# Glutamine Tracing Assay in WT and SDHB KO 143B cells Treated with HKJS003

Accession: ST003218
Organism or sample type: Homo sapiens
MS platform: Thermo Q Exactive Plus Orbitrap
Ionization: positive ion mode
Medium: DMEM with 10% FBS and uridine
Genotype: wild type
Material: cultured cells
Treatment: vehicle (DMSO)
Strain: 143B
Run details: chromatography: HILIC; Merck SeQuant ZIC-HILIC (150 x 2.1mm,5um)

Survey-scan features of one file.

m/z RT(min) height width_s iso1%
127.076 11.63 3.8e4 33 -
124.059 11.63 3.6e4 26 -
225.149 11.63 3.6e4 17 -
129.055 11.63 3.6e4 12 -
98.080 11.63 2.9e4 9 -
394.017 11.66 1.3e5 35 -
108.058 11.66 6.8e4 32 -
109.065 11.66 5.3e4 107 -
141.983 11.66 3.6e4 16 -
116.053 11.66 3.6e4 14 -
99.100 11.66 3.6e4 25 -
377.052 11.68 2.7e5 55 -
200.201 11.68 4.5e4 88 -
300.984 11.68 4.5e4 36 -
376.042 11.68 4.4e4 17 -
151.112 11.68 4.3e4 12 -
197.117 11.68 3.5e4 17 -
185.129 11.71 2.3e5 23 17
159.100 11.71 5.5e4 45 -
410.021 11.71 5.5e4 59 -
152.100 11.71 4.9e4 46 -
183.110 11.71 4.9e4 14 -
122.060 11.71 3.8e4 30 -
173.137 11.71 3.8e4 10 -
103.006 11.71 3.4e4 41 -
152.118 11.71 3.3e4 23 -
177.128 11.71 3.2e4 12 -
117.066 11.71 2.8e4 13 -
404.008 11.73 1.4e5 36 -
141.114 11.73 1.0e5 139 -
130.166 11.73 6.2e4 341 -
169.086 11.73 4.1e4 13 -
253.180 11.73 3.9e4 10 -
213.112 11.73 3.9e4 30 -
222.116 11.73 3.9e4 16 -
214.180 11.73 3.8e4 26 -
188.111 11.73 3.7e4 12 -
127.123 11.75 3.7e4 6 -
167.093 11.75 3.4e4 13 -
130.155 11.78 9.9e4 26 -
106.087 11.78 4.2e4 26 -
409.024 11.80 7.1e4 38 -
210.149 11.80 4.4e4 17 -
186.185 11.80 4.2e4 13 -
217.950 11.80 3.2e4 12 -
185.184 11.83 5.7e4 139 -
526.432 11.83 4.6e4 7 -
215.158 11.83 4.0e4 32 -
279.101 11.83 3.5e4 14 -
598.068 11.85 2.4e5 12 -
357.250 11.85 9.7e4 20 -
142.142 11.85 3.6e4 12 -
137.059 11.85 3.6e4 16 -
405.010 11.87 2.7e5 13 -
626.099 11.87 1.5e5 13 -
603.024 11.87 1.3e5 14 -
422.036 11.87 7.5e4 12 -
625.006 11.87 5.8e4 13 -
761.220 11.87 3.6e4 20 -
581.042 11.90 4.9e4 9 -
300.892 11.90 4.2e4 23 -
196.126 11.90 3.8e4 13 -
523.998 11.92 9.6e4 20 47
192.102 11.92 4.9e4 91 -
171.157 11.92 4.4e4 45 -
142.098 11.95 4.8e4 45 -
87.094 11.95 4.5e4 19 -
144.066 11.95 3.3e4 23 -
133.101 11.95 3.2e4 25 -
130.169 11.95 3.0e4 10 -
222.112 11.97 4.5e4 13 -
198.112 11.97 4.0e4 12 -
120.056 11.97 3.6e4 7 -
221.017 11.97 3.3e4 10 -
74.095 11.99 1.8e5 26 -
98.985 11.99 4.6e4 23 -
141.066 11.99 4.2e4 29 -
137.984 11.99 3.9e4 23 -
204.008 11.99 3.8e4 10 -
222.921 11.99 3.5e4 9 -
223.955 12.02 6.9e4 65 -
120.973 12.02 5.6e4 55 -
436.342 12.02 3.9e4 23 -
100.040 12.02 3.8e4 16 -
246.170 12.02 3.6e4 12 -
200.013 12.02 3.1e4 9 -
342.300 12.04 1.2e5 9 -
391.284 12.04 6.5e4 75 -
420.332 12.04 5.6e4 12 -
118.083 12.04 3.5e4 16 -
198.149 12.04 3.3e4 13 -
253.216 12.04 3.2e4 16 -
236.165 12.07 4.5e4 119 -
217.950 12.07 4.5e4 16 -
208.170 12.07 3.1e4 14 -
98.080 12.07 2.8e4 13 -
151.035 12.09 3.4e5 129 -
220.925 12.09 1.1e5 67 -
183.975 12.09 8.6e4 126 -
119.086 12.09 8.1e4 58 -
